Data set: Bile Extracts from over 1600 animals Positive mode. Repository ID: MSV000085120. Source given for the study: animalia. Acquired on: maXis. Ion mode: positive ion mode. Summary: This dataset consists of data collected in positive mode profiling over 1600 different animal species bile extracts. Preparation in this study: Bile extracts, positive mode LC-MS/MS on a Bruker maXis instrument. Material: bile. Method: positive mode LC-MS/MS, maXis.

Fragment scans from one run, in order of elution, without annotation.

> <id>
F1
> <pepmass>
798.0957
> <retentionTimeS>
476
m/e I(rel)
146.9817 23
184.0735 100
185.0779 5
599.5139 4
625.5213 8
626.5222 4
655.5594 6
723.4952 5
724.4910 3
749.5150 11
750.5165 5
782.5681 12
783.5259 3
783.5779 5
786.6061 11
787.6062 4
794.5699 3
796.5527 6
//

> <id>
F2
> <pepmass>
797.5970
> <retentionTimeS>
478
m/e I(rel)
146.9818 20
184.0738 100
185.0763 6
577.5209 3
599.5055 5
625.5194 8
626.4858 4
626.5312 4
655.5615 8
723.4966 5
724.5056 3
737.5103 4
749.5060 12
782.5605 11
783.5612 6
786.6051 11
787.6098 5
788.6038 3
794.5786 3
797.5936 3
//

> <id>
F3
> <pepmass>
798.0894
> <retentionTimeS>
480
m/e I(rel)
146.9810 18
184.0729 100
185.0730 5
599.4948 5
611.5009 4
613.5202 5
625.5074 10
627.5204 4
655.5677 10
656.5682 5
723.4800 4
723.5021 4
737.5128 5
749.5015 11
750.5170 5
782.5779 9
783.5699 5
786.6031 10
787.6027 5
794.5624 6
795.5695 6
796.5790 14
//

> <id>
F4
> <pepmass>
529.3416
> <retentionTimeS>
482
m/e I(rel)
142.9394 14
144.0425 4
170.0262 100
171.0260 6
172.0237 6
273.0636 4
273.0964 7
329.2395 3
382.3016 8
465.3463 5
529.3405 10
//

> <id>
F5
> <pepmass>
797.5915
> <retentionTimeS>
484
m/e I(rel)
146.9828 24
184.0736 100
185.0764 5
599.4844 4
603.5286 4
613.4789 3
625.5228 10
626.5227 4
655.5660 6
656.5757 5
723.4764 5
737.5109 4
749.5131 11
750.5193 4
780.5526 4
782.5678 12
783.5787 5
786.6014 12
787.5776 5
794.5782 3
797.5825 4
//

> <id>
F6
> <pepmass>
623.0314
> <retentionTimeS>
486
m/e I(rel)
208.0903 10
287.9440 9
289.9465 10
290.0082 8
329.9516 7
331.9567 8
351.9654 10
353.9560 12
393.9727 31
413.9348 9
413.9726 23
415.9760 18
455.9900 17
475.9940 28
477.9944 26
478.9877 8
539.8951 10
540.0067 100
540.9897 10
558.0115 32
620.3757 9
623.0303 92
//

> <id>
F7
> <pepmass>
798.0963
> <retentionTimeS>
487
m/e I(rel)
146.9826 21
184.0735 100
185.0771 7
599.5086 3
603.5497 3
625.5162 8
626.5229 5
655.5663 7
723.5012 5
749.5103 9
750.5179 5
782.5767 9
783.5676 7
786.6011 12
787.6033 5
794.5685 3
796.5924 8
//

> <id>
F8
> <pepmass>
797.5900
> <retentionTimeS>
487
m/e I(rel)
146.9817 25
184.0737 100
185.0753 6
599.5059 3
625.5159 8
655.5605 11
656.5640 4
723.4909 4
724.5060 3
749.5024 11
750.5128 5
782.5712 8
783.5563 5
786.5939 11
787.6053 4
//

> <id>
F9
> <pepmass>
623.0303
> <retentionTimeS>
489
m/e I(rel)
142.9364 9
191.0604 13
208.0909 22
209.0919 9
289.9465 12
311.9492 10
331.9516 15
333.9463 8
353.9542 8
393.9705 26
413.9783 21
415.9650 19
455.9888 21
457.9791 10
475.9943 24
477.9902 35
478.9857 13
540.0078 100
541.0094 15
558.0110 29
620.3884 10
623.0261 85
//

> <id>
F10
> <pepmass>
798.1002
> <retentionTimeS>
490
m/e I(rel)
146.9813 15
184.0732 100
185.0766 5
599.5028 4
603.5370 4
625.5215 8
626.5080 3
655.5569 6
723.4883 5
749.5120 10
750.5083 4
782.5428 8
782.5688 8
783.5644 4
786.5942 13
787.6068 8
796.5801 6
//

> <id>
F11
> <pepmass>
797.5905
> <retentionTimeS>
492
m/e I(rel)
146.9821 15
184.0732 100
185.0747 7
599.5013 4
625.5141 9
626.5288 5
655.5632 6
656.5664 5
723.4792 5
737.5112 5
749.5061 13
750.5144 6
780.5421 4
782.4879 4
782.5590 13
783.5686 4
786.6109 12
787.5942 5
797.5806 4
//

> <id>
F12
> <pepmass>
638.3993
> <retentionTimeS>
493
m/e I(rel)
125.0171 4
161.1319 4
173.1369 4
187.1509 3
191.0610 13
193.0617 6
208.0889 30
209.0720 4
210.0854 6
211.0895 3
236.0861 10
253.1863 5
255.2107 47
256.2128 13
257.2195 4
273.2214 100
274.2218 20
275.2285 5
276.1019 7
357.2795 49
358.2777 24
638.3965 87
//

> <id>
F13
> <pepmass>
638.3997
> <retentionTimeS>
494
m/e I(rel)
191.0559 9
193.0579 5
208.0868 19
209.0673 3
210.0836 5
236.0841 8
255.2087 41
256.2131 6
257.2285 4
273.2194 100
274.2257 13
276.1129 7
357.2776 42
358.2850 13
430.3215 3
636.3553 3
638.3940 71
//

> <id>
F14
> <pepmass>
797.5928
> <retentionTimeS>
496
m/e I(rel)
146.9800 15
184.0730 100
185.0729 7
360.3078 4
603.5424 4
613.5125 4
625.5223 9
626.5178 4
655.5668 10
723.4918 6
749.5115 13
750.5110 7
782.5627 10
783.5662 5
786.6135 11
787.6041 6
797.5996 3
//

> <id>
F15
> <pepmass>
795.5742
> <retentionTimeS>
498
m/e I(rel)
146.9821 20
184.0731 100
185.0720 4
194.9986 3
599.4965 3
603.5406 3
613.5247 4
625.5130 9
626.5181 3
655.5662 7
723.4922 6
724.4954 3
749.5112 12
750.5099 7
780.5397 4
782.5643 10
783.5815 8
786.6032 12
787.6065 6
795.5675 4
//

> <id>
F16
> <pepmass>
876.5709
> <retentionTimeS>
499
m/e I(rel)
146.9823 100
148.9885 3
164.9949 11
184.0704 4
263.2301 6
411.3165 4
466.2490 5
603.5328 19
604.5335 9
625.5157 48
626.3800 5
626.4200 4
626.5270 17
627.5084 8
749.4045 6
749.5042 55
750.5054 26
751.5051 9
808.5804 95
809.3938 5
809.5836 42
810.5875 12
//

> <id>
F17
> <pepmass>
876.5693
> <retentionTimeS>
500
m/e I(rel)
123.1218 3
146.9819 80
164.9947 7
184.0698 5
470.2788 3
502.3386 4
603.4848 6
603.5328 25
604.5319 9
625.3972 4
625.5152 63
626.5207 20
627.5137 6
749.3882 10
749.5095 54
750.4409 3
750.5117 21
751.5134 7
808.3721 3
808.5773 100
809.5842 46
810.5862 21
//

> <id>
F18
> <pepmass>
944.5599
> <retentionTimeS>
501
m/e I(rel)
146.9819 53
465.2398 7
487.3033 5
490.8557 5
603.5429 21
604.5074 8
625.4224 10
625.5071 32
626.5033 13
626.5391 10
627.5425 8
749.5153 47
750.4324 8
750.5197 23
782.4196 6
808.4097 6
808.4755 11
808.5779 100
809.5671 44
810.5004 8
810.5967 16
811.4749 5
//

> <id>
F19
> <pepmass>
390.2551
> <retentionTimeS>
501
m/e I(rel)
109.1040 4
125.0149 18
127.0074 5
140.0302 3
149.0215 5
163.0312 6
191.0153 4
191.0639 27
192.0624 7
193.0592 5
200.2008 25
201.1897 3
201.2082 6
208.0885 100
209.0926 18
210.0380 4
210.0845 14
387.2738 3
390.2539 15
//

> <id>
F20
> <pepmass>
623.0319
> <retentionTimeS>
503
m/e I(rel)
208.0863 12
210.0858 7
269.9391 9
292.9266 6
331.9521 12
333.9148 6
351.9512 6
393.9705 23
413.9760 10
415.9520 8
415.9791 10
455.9910 24
475.9906 30
477.9148 8
477.9929 40
478.9936 8
495.9881 6
540.0056 86
541.0082 9
558.0094 30
620.3748 6
623.0286 100
//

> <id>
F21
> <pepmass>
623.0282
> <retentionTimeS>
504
m/e I(rel)
142.9373 18
208.0906 14
269.9331 8
289.9375 13
290.9251 8
291.9441 8
311.9500 8
331.9487 12
351.9575 10
393.9252 8
393.9762 28
413.9740 18
415.9434 8
415.9770 16
455.9835 17
457.9848 10
475.9904 19
477.9837 38
540.0074 100
541.0120 19
558.0184 22
623.0369 94
//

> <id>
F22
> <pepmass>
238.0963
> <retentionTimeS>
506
m/e I(rel)
125.0154 100
126.0182 12
127.0133 20
128.0654 18
142.0771 9
151.0351 13
152.0243 23
153.0723 9
154.0272 18
154.0748 16
163.0296 37
165.0369 9
166.0123 8
177.0382 9
179.0559 17
189.0431 17
192.0602 9
205.0418 11
207.0549 21
208.0585 9
210.0890 9
220.0919 23
//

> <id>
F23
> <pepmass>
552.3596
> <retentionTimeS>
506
m/e I(rel)
121.0710 4
125.0073 13
142.9334 4
182.1511 3
191.0633 18
193.0573 8
208.0900 62
209.0930 8
210.0614 6
210.0867 17
211.0868 4
220.1664 3
227.0749 3
282.2730 5
285.2367 3
286.2665 5
309.2565 4
492.2581 3
494.2816 6
549.4252 4
550.6395 6
552.3577 100
//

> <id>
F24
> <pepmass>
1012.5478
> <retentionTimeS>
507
m/e I(rel)
140.0645 10
146.9811 25
184.0730 10
599.4910 5
600.7416 5
603.5472 9
625.4992 20
626.5184 11
627.5071 5
678.1248 5
749.3913 7
749.5081 36
750.5197 20
780.5546 5
782.5039 5
782.5591 8
807.5833 5
808.5779 100
809.4249 5
809.5920 58
810.5819 16
876.5585 6
//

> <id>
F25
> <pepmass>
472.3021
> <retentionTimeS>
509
m/e I(rel)
135.0038 6
161.1281 5
200.9505 9
381.1534 5
454.2842 7
455.2904 6
470.2261 7
470.2856 44
472.2973 100
//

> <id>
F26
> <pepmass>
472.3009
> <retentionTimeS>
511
m/e I(rel)
135.0051 7
200.9473 15
208.0772 5
395.2587 7
396.2708 8
397.2910 8
428.3247 6
454.2914 12
470.2902 41
472.2954 100
//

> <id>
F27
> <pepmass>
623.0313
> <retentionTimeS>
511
m/e I(rel)
142.9400 10
191.0645 13
208.0891 19
210.0863 9
289.9451 18
310.9438 9
331.9506 22
351.9587 19
353.9598 8
373.9660 9
393.9752 39
413.9777 22
414.9687 9
415.9713 30
455.9904 30
475.9952 40
477.9853 57
539.9305 19
540.0090 100
541.0145 13
558.0239 36
623.0317 100
//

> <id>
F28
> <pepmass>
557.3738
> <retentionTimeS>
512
m/e I(rel)
151.0485 8
158.9613 7
161.1146 5
169.0618 4
170.0241 100
171.0244 11
172.0218 4
208.0875 5
273.0981 12
410.3357 6
492.2263 6
492.2632 10
495.2751 5
495.3889 4
554.3470 8
557.3658 17
//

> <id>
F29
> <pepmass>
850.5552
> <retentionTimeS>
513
m/e I(rel)
146.9825 100
184.0659 16
239.2316 8
249.9098 9
421.2395 7
467.2515 8
577.4792 8
577.5292 12
597.4812 14
599.4972 39
600.5073 9
601.4849 9
723.5002 24
724.4998 7
780.5068 9
780.5469 17
781.5596 14
782.5627 51
783.5344 11
783.5786 31
784.5754 15
790.5468 7
//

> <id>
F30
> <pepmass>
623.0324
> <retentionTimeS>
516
m/e I(rel)
125.9902 10
142.9390 11
191.0569 12
208.0869 40
210.0842 9
287.9408 12
331.9500 15
393.9627 25
413.9733 18
415.9674 13
416.9586 12
455.9785 26
457.9923 11
475.9908 34
477.9904 30
478.9999 8
539.9169 8
540.0007 87
541.0000 22
557.9768 14
558.0151 27
623.0261 100
//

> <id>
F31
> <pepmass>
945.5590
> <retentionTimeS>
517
m/e I(rel)
146.9829 43
324.9966 6
603.5264 13
604.5172 6
625.5089 48
626.5074 15
627.5206 9
662.4102 7
749.4993 27
750.5178 26
751.5284 9
808.3352 6
808.4351 7
808.5816 100
809.4514 8
809.5840 66
810.5927 18
940.5800 10
941.5056 15
941.6047 93
942.6163 45
943.5900 13
//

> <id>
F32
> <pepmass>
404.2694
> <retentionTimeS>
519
m/e I(rel)
125.0153 29
126.0225 4
127.0107 5
134.9995 3
163.0309 6
165.0224 4
191.0635 26
193.0630 16
208.0869 100
209.0910 11
210.0858 25
211.0914 7
214.2163 19
404.2645 15
//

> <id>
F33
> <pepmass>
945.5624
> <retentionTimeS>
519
m/e I(rel)
146.9831 55
473.2749 5
494.2791 5
603.5414 12
625.4386 7
625.5184 40
626.4821 5
626.5224 6
749.5097 40
750.5254 16
751.5417 9
808.4311 8
808.5843 100
809.5856 49
810.6019 19
811.5950 4
940.5856 5
940.6451 5
941.5391 7
941.6154 30
942.5789 13
943.5909 5
//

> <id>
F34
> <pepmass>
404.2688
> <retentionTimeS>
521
m/e I(rel)
125.0150 23
126.0154 6
127.0107 6
128.0185 5
140.0303 4
163.0296 9
165.0282 9
191.0613 27
192.0678 5
193.0583 7
208.0894 100
209.0883 24
210.0874 20
214.2217 23
//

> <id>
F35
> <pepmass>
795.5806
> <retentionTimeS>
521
m/e I(rel)
146.9821 21
184.0738 100
185.0797 4
195.0036 3
613.5124 5
625.5151 8
626.5333 4
655.5571 4
723.4987 3
735.4883 3
737.4995 4
749.5068 9
750.5270 6
782.5645 8
783.5709 5
786.5906 11
787.6045 6
795.5764 4
//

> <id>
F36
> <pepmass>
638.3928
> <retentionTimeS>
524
m/e I(rel)
107.0859 7
147.1191 8
161.1348 7
191.0632 13
200.9571 11
208.0867 23
226.9514 7
236.0855 12
253.1905 16
254.1971 8
255.2112 34
256.2052 11
273.2207 100
274.2248 20
276.1162 8
283.2606 8
284.2575 7
311.2923 7
357.2737 56
358.2750 6
636.3790 17
638.3902 49
//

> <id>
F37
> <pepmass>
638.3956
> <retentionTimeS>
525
m/e I(rel)
147.1227 10
158.9594 12
191.0649 13
208.0920 15
236.0810 8
237.0806 9
238.0834 15
253.1973 26
255.2150 54
256.2152 11
273.2171 100
274.2223 29
276.1160 20
283.2612 11
311.2780 11
355.2606 14
357.2771 67
358.2791 28
359.2956 10
636.3505 12
636.4049 17
638.3937 82
//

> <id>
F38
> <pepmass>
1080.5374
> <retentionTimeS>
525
m/e I(rel)
146.9848 8
305.9834 7
527.2964 5
625.3842 6
625.5149 23
626.5140 6
627.5089 5
749.4984 19
750.5131 13
751.5018 5
780.4956 6
782.5528 8
808.4018 9
808.5806 100
809.4030 6
809.4766 13
809.5629 43
810.4827 5
810.5424 11
810.5883 24
876.5696 7
1078.5909 5
//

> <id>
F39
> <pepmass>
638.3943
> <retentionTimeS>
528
m/e I(rel)
142.9368 4
149.1187 3
159.1227 4
161.1301 6
191.0598 17
208.0894 8
236.0860 10
253.1783 7
253.1950 7
255.2100 53
256.2161 11
273.2186 100
274.2234 21
275.2243 4
276.1089 8
278.1124 4
312.2763 4
355.2605 9
357.2777 77
358.2802 14
636.3728 9
638.3945 97
//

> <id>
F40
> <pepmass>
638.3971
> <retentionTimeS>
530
m/e I(rel)
142.9418 3
147.1173 4
164.9223 8
191.0623 12
192.0637 3
208.0885 10
210.0782 4
236.0844 8
253.1871 5
255.2114 42
256.2147 6
273.1514 5
273.2222 100
274.2233 14
275.2318 3
276.1182 4
355.2693 3
357.2764 55
358.2818 11
620.4031 3
636.4010 5
638.3968 64
//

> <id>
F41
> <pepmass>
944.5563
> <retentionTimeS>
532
m/e I(rel)
146.9819 68
164.9145 6
189.0188 5
461.3174 5
492.2710 5
603.5344 25
625.4039 5
625.5140 47
626.4565 7
626.5083 18
627.4659 5
627.5425 6
749.4999 35
750.5120 21
750.7654 5
751.5152 9
808.4365 6
808.5898 100
809.4043 7
809.5897 45
810.5540 20
810.5935 17
//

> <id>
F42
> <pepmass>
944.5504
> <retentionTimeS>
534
m/e I(rel)
146.9818 61
147.9854 4
164.9991 4
226.9440 5
342.8523 4
469.2613 5
470.2572 4
603.5239 19
625.5117 32
626.5175 19
630.2289 5
749.5060 42
750.4739 10
750.5137 13
751.5190 11
752.4680 5
808.4725 12
808.5751 100
809.5852 53
810.5905 16
811.5993 9
941.6121 4
//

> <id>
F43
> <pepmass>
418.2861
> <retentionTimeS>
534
m/e I(rel)
125.0147 18
126.0226 4
127.0107 5
140.0273 4
146.9808 6
165.0272 3
191.0101 5
191.0625 23
192.0643 5
193.0583 9
208.0880 100
209.0884 13
210.0871 23
221.0538 8
228.2292 18
229.2376 5
321.1261 7
418.2882 21
//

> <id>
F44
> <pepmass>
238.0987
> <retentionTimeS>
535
m/e I(rel)
125.0155 100
126.0155 11
127.0135 27
128.0684 9
129.0716 13
130.0804 13
141.0052 9
149.0138 9
151.0318 13
154.0632 10
154.0785 13
163.0294 21
165.0229 9
165.0344 12
177.0411 15
179.0616 36
181.0621 12
194.0697 11
196.0711 12
207.0532 21
220.0879 21
222.0895 8
//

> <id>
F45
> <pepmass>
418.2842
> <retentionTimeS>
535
m/e I(rel)
125.0158 26
127.0116 4
146.9813 6
163.0316 6
191.0620 25
192.0670 3
193.0637 9
208.0884 100
209.0899 13
210.0858 30
221.0570 6
228.2293 15
229.2304 3
321.1444 5
418.2838 20
//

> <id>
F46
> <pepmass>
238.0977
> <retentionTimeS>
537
m/e I(rel)
115.0575 11
125.0154 100
127.0139 19
128.0610 8
141.0676 8
142.0788 10
143.0820 15
144.0921 7
152.0231 11
153.0704 14
154.0276 8
163.0298 17
165.0131 11
179.0628 26
181.0618 11
189.0438 9
207.0558 14
208.0767 8
209.0543 10
220.0816 14
222.0920 11
238.0983 8
//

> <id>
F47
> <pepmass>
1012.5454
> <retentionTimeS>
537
m/e I(rel)
146.9808 33
158.9657 7
226.9555 10
277.1427 6
436.8745 8
492.2369 8
603.5427 6
605.5833 11
625.5192 16
747.3167 6
749.5046 32
750.5176 16
808.3495 6
808.5804 100
809.4893 7
809.5893 65
810.4488 6
810.5773 14
811.5892 9
876.4755 6
877.5760 8
878.5657 6
//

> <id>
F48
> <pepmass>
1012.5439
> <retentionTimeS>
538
m/e I(rel)
146.9848 27
164.9883 8
206.0544 6
226.9525 8
270.9758 8
492.2654 8
494.2933 9
603.5248 9
625.5234 22
626.4705 6
626.5178 12
749.4279 9
749.5240 40
750.5004 15
751.5099 10
782.5716 6
808.5875 100
809.4460 9
809.5950 50
810.6008 18
813.5436 6
876.5747 11
//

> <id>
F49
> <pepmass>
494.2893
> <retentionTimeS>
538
m/e I(rel)
184.8771 6
184.8959 5
226.9336 5
251.1332 5
286.8223 4
323.2882 6
492.2708 46
494.2880 100
//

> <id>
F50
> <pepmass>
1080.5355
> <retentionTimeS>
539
m/e I(rel)
146.9827 27
158.9680 12
164.9214 11
200.9522 7
226.9515 10
625.4949 14
626.5311 12
684.8015 7
749.3745 7
749.4978 30
750.5161 18
751.5303 8
782.5627 7
808.4468 8
808.5817 100
809.4571 7
809.5788 49
810.5161 8
810.5632 12
810.6120 20
876.5759 13
1077.5681 7
//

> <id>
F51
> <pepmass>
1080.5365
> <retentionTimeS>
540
m/e I(rel)
146.9828 11
226.9523 20
493.2705 6
604.2932 7
608.8995 6
625.4302 9
625.5191 11
626.4982 15
626.5359 9
749.4069 9
749.5049 23
750.5103 12
750.5594 7
806.6080 6
808.5902 100
809.4211 9
809.5263 14
809.5872 45
810.5775 15
810.6193 17
876.5267 6
876.5571 8
//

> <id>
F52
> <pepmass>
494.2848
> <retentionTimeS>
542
m/e I(rel)
96.9070 4
120.0084 5
143.0289 4
184.8850 8
247.2281 4
336.7126 4
343.7919 3
350.0332 3
448.2345 4
492.2675 36
494.2863 100
//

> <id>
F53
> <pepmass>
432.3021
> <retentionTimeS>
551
m/e I(rel)
124.9936 3
125.0177 20
127.0127 9
158.9661 12
163.0313 6
191.0213 3
191.0642 39
192.0690 4
193.0612 7
208.0894 100
209.0910 8
210.0864 24
226.9467 7
242.2483 15
432.2979 15
//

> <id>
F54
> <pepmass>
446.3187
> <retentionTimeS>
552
m/e I(rel)
125.0015 7
125.0198 12
127.0116 7
135.0029 6
191.0362 8
191.0630 42
191.1530 8
192.0687 8
193.0574 8
194.0612 6
208.0878 100
209.0909 20
209.1243 9
210.0880 20
256.2600 19
274.0254 5
277.9856 5
319.2464 5
337.2535 5
355.2679 6
359.0192 5
446.3204 36
//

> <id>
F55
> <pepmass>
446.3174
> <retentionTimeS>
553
m/e I(rel)
123.1145 4
125.0109 13
127.0152 5
140.0313 7
156.0857 5
159.1293 4
163.0309 7
187.0997 4
191.0627 46
192.0622 4
193.0318 5
193.0589 7
207.9912 4
208.0886 100
209.0833 11
210.0801 18
211.0885 5
211.1495 4
237.1346 5
256.2627 21
257.2669 4
446.3185 20
//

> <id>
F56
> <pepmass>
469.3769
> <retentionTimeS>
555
m/e I(rel)
98.0265 34
134.9839 49
200.9472 58
208.0856 56
210.9962 33
260.1286 33
280.2659 100
287.1656 85
344.1606 48
395.2386 51
454.2774 46
469.3764 95
//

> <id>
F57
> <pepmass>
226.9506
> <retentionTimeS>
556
m/e I(rel)
125.0146 25
126.0178 16
127.0106 100
128.0131 19
128.0655 8
140.0072 7
140.9891 11
141.9963 7
143.0731 7
145.1062 6
152.0618 8
153.0262 9
154.0702 11
155.0827 11
164.0328 6
165.0304 7
167.0102 13
180.0659 6
181.0573 16
191.0425 15
208.0652 9
209.0521 16
//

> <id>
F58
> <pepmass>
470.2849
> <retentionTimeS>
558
m/e I(rel)
120.0082 5
158.9635 5
200.9522 20
208.0743 5
280.2515 5
287.1647 7
395.1101 7
455.2951 5
470.2917 100
//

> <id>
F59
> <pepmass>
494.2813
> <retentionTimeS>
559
m/e I(rel)
142.9692 4
202.0098 4
226.9474 6
252.8537 4
362.1662 4
437.1890 5
491.1781 4
492.2663 61
494.2835 100
//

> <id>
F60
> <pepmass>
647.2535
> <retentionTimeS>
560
m/e I(rel)
142.9387 29
164.9213 100
166.9130 7
232.9061 32
//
